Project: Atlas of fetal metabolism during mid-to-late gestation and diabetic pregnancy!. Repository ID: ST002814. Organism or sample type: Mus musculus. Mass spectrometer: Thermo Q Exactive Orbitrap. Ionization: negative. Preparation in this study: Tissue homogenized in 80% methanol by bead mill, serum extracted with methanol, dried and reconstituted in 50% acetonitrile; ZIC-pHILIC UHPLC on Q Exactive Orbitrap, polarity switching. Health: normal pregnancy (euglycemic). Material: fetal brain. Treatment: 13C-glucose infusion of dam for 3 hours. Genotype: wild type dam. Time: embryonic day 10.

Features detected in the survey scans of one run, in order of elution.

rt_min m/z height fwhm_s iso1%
17.89 222.0202 9.8e3 33 -
17.89 430.8188 9.7e3 29 -
17.89 190.8909 8.9e3 15 -
17.89 253.2168 8.5e3 44 -
17.95 182.8966 7.9e4 33 -
17.95 344.8513 3.6e4 58 -
17.95 410.8217 2.9e4 44 -
17.95 222.9098 2.9e4 33 -
17.95 174.9170 2.3e4 62 -
17.95 466.7881 2.0e4 33 -
17.95 94.9546 1.8e4 58 -
17.95 296.8557 1.7e4 29 -
17.95 480.7818 1.2e4 25 -
17.95 382.8623 1.1e4 62 -
17.95 438.8150 9.2e3 25 -
17.95 332.8649 8.9e3 18 -
18.01 184.9868 3.0e4 60 -
18.01 210.9254 2.9e4 44 -
18.01 450.8145 1.8e4 51 -
18.01 308.8815 1.7e4 62 -
18.01 240.9214 1.4e4 25 -
18.01 384.8412 1.2e4 25 -
18.01 393.9558 1.1e4 33 -
18.01 402.8200 1.0e4 18 -
18.01 196.9313 9.6e3 26 -
18.01 287.9922 8.6e3 29 -
18.07 238.8883 4.9e4 66 -
18.07 270.8926 2.5e4 98 -
18.07 304.8599 2.3e4 47 -
18.07 327.9844 1.4e4 40 -
18.07 434.8397 1.4e4 62 -
18.07 368.8676 1.1e4 62 -
18.07 264.9009 1.1e4 36 -
18.07 263.9043 9.0e3 18 -
18.14 240.8894 2.7e4 55 -
18.14 280.8818 1.8e4 36 -
18.14 250.9185 1.8e4 58 -
18.14 322.8706 1.4e4 33 -
18.14 442.8290 1.2e4 69 -
18.14 464.8084 1.0e4 51 -
18.14 128.0704 9.3e3 351 -
18.14 498.7973 9.2e3 14 -
18.14 292.8746 8.9e3 40 -
18.19 394.8476 2.2e4 62 -
18.19 370.8513 1.5e4 44 -
18.19 178.9023 1.5e4 209 -
18.19 316.8921 1.5e4 166 -
18.19 146.9648 1.3e4 69 -
18.19 392.8337 1.3e4 65 -
18.19 182.9434 1.1e4 40 -
18.19 476.8161 9.8e3 40 -
18.19 346.8539 9.8e3 40 -
18.19 358.8466 9.6e3 54 -
18.19 454.8367 9.4e3 54 -
18.19 192.9149 8.7e3 44 -
18.25 448.8346 8.5e3 76 -
18.32 162.9593 7.1e4 36 -
18.32 266.9289 4.0e4 80 -
18.32 312.9141 2.8e4 51 -
18.32 264.9080 2.4e4 72 -
18.32 300.9163 2.0e4 98 -
18.32 426.8539 1.1e4 72 -
18.32 101.0113 1.0e4 148 -
18.32 298.9398 9.2e3 162 -
18.32 386.8462 8.9e3 36 -
18.32 378.8726 8.8e3 29 -
18.37 200.9565 8.2e4 250 -
18.37 183.0293 7.6e4 40 -
18.37 376.8599 3.5e4 218 -
18.37 312.9014 3.5e4 151 -
18.37 272.9218 2.7e4 54 -
18.37 352.8936 1.8e4 239 -
18.37 372.8918 1.0e4 40 -
18.37 418.8653 9.2e3 36 -
18.37 280.8730 8.7e3 130 -
18.44 246.9294 9.0e4 246 -
18.44 328.8776 4.0e4 101 -
18.44 224.9149 4.0e4 105 -
18.44 294.9111 3.9e4 284 -
18.44 262.9071 3.0e4 277 -
18.44 306.8968 2.7e4 201 -
18.44 276.9009 2.2e4 267 -
18.44 288.8862 2.2e4 101 -
18.44 311.1684 1.7e4 230 -
18.44 377.9823 1.6e4 69 -
18.44 189.9577 1.5e4 215 -
18.44 258.9476 1.5e4 274 -
18.44 460.8423 1.1e4 105 -
18.44 366.8874 9.5e3 72 -
18.44 231.9145 9.0e3 281 -
18.49 158.9429 4.2e4 183 -
18.49 234.9442 3.8e4 278 -
18.49 260.9232 1.7e4 155 -
18.49 342.8724 1.5e4 166 -
18.49 227.9152 1.3e4 155 -
18.49 292.9078 1.2e4 72 -
18.49 247.9113 1.2e4 54 -
18.49 94.9823 1.1e4 29 -
18.49 286.9219 9.0e3 58 -
18.56 182.8983 7.9e4 36 -
